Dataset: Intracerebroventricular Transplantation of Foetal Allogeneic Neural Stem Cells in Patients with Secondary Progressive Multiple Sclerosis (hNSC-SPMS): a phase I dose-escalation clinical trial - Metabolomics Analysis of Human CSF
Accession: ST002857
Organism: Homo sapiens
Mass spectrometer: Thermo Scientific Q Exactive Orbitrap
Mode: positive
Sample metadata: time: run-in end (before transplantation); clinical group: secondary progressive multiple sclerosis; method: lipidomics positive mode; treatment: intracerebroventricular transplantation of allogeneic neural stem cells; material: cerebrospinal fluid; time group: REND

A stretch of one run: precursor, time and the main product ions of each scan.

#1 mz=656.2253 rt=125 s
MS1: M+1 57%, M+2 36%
mzs = [158.181,278.127,126.106,613.730,526.770,124.001];
intensities = [100,98,94,94,90,85];

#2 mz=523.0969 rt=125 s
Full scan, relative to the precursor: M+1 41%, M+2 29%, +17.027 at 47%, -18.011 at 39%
mzs = [91.058,359.028,167.056,73.048,418.994,344.977,225.042,342.998,301.060,299.061,300.064,147.106,180.194,79.022];
intensities = [100,43,31,25,25,12,8,8,8,6,5,5,4,4];

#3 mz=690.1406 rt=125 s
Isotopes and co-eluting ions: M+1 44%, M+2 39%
mzs = [91.058,534.968,167.056,460.953,137.111,156.120,67.947];
intensities = [100,98,65,61,53,48,45];

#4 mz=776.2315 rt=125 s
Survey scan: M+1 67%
mzs = [63.927,410.375,366.885,278.255,86.940];
intensities = [100,93,90,83,82];

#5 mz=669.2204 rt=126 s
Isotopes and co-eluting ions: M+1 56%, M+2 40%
mzs = [59.061];
intensities = [100];

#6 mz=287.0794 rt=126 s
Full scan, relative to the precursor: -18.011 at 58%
mzs = [227.022,229.002,227.041,247.012,268.978,229.020,120.915];
intensities = [100,45,44,17,12,11,10];

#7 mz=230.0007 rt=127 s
mzs = [92.161,96.493,114.913,152.771,52.106];
intensities = [100,71,70,62,58];

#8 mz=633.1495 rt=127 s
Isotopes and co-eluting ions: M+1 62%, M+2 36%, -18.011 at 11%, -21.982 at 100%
mzs = [633.150,91.058,358.069,287.006,223.062,225.061,301.059,499.402,412.338,94.969,51.926,55.940];
intensities = [100,26,23,19,15,14,12,12,10,9,7,7];

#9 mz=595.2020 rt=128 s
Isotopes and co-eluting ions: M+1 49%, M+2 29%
mzs = [59.061];
intensities = [100];

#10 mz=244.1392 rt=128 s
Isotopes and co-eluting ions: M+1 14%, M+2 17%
mzs = [119.019,161.066,179.076,137.030,142.035,160.046,101.009,184.082,228.040,179.052,226.062,82.999];
intensities = [100,90,83,63,60,37,9,6,5,4,4,3];

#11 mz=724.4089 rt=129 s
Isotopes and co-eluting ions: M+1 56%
mzs = [88.113,509.407,718.982,128.918];
intensities = [100,42,33,30];

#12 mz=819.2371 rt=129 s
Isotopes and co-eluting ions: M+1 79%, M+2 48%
mzs = [59.061,364.941,203.876,501.866];
intensities = [100,48,48,40];

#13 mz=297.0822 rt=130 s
mzs = [283.030,281.050,91.058,266.999,225.043,256.264,73.048,265.019];
intensities = [100,28,20,17,12,8,6,3];

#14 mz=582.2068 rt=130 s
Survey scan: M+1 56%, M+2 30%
mzs = [62.983,355.068,371.031,245.971,91.058,341.213,179.823,220.186,148.076,57.945];
intensities = [100,97,75,75,73,70,67,63,58,52];

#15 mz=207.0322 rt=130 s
mzs = [117.707,90.232,90.004,52.356,112.899,86.713,65.547,57.793];
intensities = [100,93,90,85,84,78,78,70];

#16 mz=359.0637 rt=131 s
mzs = [299.061,91.058,301.058,93.055,289.006,359.066,287.007,73.048,327.392,301.312,91.098,65.005];
intensities = [100,45,35,19,14,12,11,10,6,6,5,4];

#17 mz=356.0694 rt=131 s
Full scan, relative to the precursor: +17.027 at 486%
mzs = [91.058,286.010,356.070,73.048,285.009,92.057,304.021,92.062,269.978,74.047];
intensities = [100,48,33,28,19,14,8,7,6,6];

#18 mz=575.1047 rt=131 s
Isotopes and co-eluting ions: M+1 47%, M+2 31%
mzs = [279.416,156.352,167.430,125.606,145.607];
intensities = [100,88,88,84,81];

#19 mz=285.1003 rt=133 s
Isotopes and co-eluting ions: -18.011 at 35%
mzs = [225.043,227.041,225.062,227.021,229.021,268.978,229.001,226.043,247.012];
intensities = [100,50,29,17,6,6,5,4,4];

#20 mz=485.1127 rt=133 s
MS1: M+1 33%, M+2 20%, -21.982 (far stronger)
mzs = [485.110,149.831,79.091,60.920];
intensities = [100,40,37,34];

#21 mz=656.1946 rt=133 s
mzs = [91.058,167.055,494.768,73.047,129.826,92.974];
intensities = [100,40,37,36,31,28];

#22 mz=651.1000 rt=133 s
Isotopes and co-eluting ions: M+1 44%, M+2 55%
mzs = [168.712,345.436,90.158,462.175,244.449,279.598,241.773,99.378,59.284,77.020,59.416,56.622,51.115,53.747];
intensities = [100,95,92,92,90,83,82,78,75,72,72,69,62,59];

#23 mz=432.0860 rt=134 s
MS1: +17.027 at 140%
mzs = [91.058,362.025,73.047,167.055,149.083,279.248,342.757,350.382,314.116];
intensities = [100,33,30,23,22,21,21,21,20];

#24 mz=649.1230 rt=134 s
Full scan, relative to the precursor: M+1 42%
mzs = [221.247,618.970,54.074,76.109];
intensities = [100,90,82,81];

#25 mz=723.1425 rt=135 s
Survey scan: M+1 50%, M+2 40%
mzs = [693.736,259.941,365.012,642.537,61.937,56.018];
intensities = [100,90,86,83,71,58];

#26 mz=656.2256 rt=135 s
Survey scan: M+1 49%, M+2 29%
mzs = [91.058,644.454,644.732,117.847,141.850,189.882,54.061];
intensities = [100,100,88,83,74,74,57];

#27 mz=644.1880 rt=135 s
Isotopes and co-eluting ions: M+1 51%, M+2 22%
mzs = [355.069,136.975,154.839,189.007];
intensities = [100,60,59,59];

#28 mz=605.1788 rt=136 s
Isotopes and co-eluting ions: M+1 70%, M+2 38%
mzs = [396.206,155.016,111.381,117.435,72.503];
intensities = [100,86,85,85,78];

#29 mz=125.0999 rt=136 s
mzs = [125.099,69.071];
intensities = [100,87];

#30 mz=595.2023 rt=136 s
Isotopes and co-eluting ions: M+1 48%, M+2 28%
mzs = [59.061,91.058,167.055,73.048,239.095,418.996,285.008];
intensities = [100,19,11,5,4,4,3];

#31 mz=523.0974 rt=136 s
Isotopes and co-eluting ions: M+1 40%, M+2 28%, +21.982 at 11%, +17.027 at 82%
mzs = [91.058,359.028,418.994,167.055,73.048,344.976,225.043,299.061,223.064,149.045,285.009,400.983,342.996,109.068];
intensities = [100,49,31,30,16,13,10,8,6,6,6,4,4,4];

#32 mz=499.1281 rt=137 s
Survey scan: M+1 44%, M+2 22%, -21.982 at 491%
mzs = [499.126,194.241,407.155,130.890];
intensities = [100,12,12,10];

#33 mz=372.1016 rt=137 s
mzs = [91.058,286.010,73.048,356.071,285.010,92.056,92.062,300.062,74.047,269.979,304.020,74.051,268.978,167.055];
intensities = [100,60,35,25,24,14,10,10,7,6,6,4,4,3];

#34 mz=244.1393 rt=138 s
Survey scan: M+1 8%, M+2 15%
mzs = [119.019,179.076,161.066,142.035,137.029,160.045,101.009,203.112,184.082,161.043];
intensities = [100,76,74,62,59,23,8,4,4,3];

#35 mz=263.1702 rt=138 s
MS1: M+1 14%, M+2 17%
mzs = [161.066,119.019,179.076,137.030,161.041,179.052,101.009,203.112,200.768,50.015,62.897];
intensities = [100,90,72,51,12,10,7,6,4,3,3];

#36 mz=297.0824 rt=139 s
mzs = [283.030,281.051,91.058,237.079,266.999,256.263,225.044,73.048,283.000,265.020,165.026,106.040];
intensities = [100,29,27,25,22,19,15,8,6,4,3,3];

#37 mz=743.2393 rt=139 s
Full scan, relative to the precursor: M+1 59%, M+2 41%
mzs = [59.061,92.689,473.164,187.746,108.560,223.497,92.162,72.269,128.322,302.520,185.337,434.642,61.818,65.334,54.506];
intensities = [100,6,5,5,5,5,5,5,5,5,5,5,4,4,4];

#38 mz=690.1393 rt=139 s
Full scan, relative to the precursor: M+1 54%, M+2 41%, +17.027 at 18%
mzs = [534.971,91.058,167.056,552.980,460.950,418.994,680.150,478.964,149.045,316.699,73.048,675.261,92.021];
intensities = [100,59,45,28,25,12,11,11,10,9,8,8,7];

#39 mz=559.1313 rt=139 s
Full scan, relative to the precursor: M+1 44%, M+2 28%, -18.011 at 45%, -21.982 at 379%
mzs = [559.128,187.859,279.005,212.981,74.047];
intensities = [100,24,24,21,18];

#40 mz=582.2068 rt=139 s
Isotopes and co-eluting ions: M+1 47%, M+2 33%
mzs = [222.277,246.854,81.917,268.736,213.867];
intensities = [100,97,94,93,88];
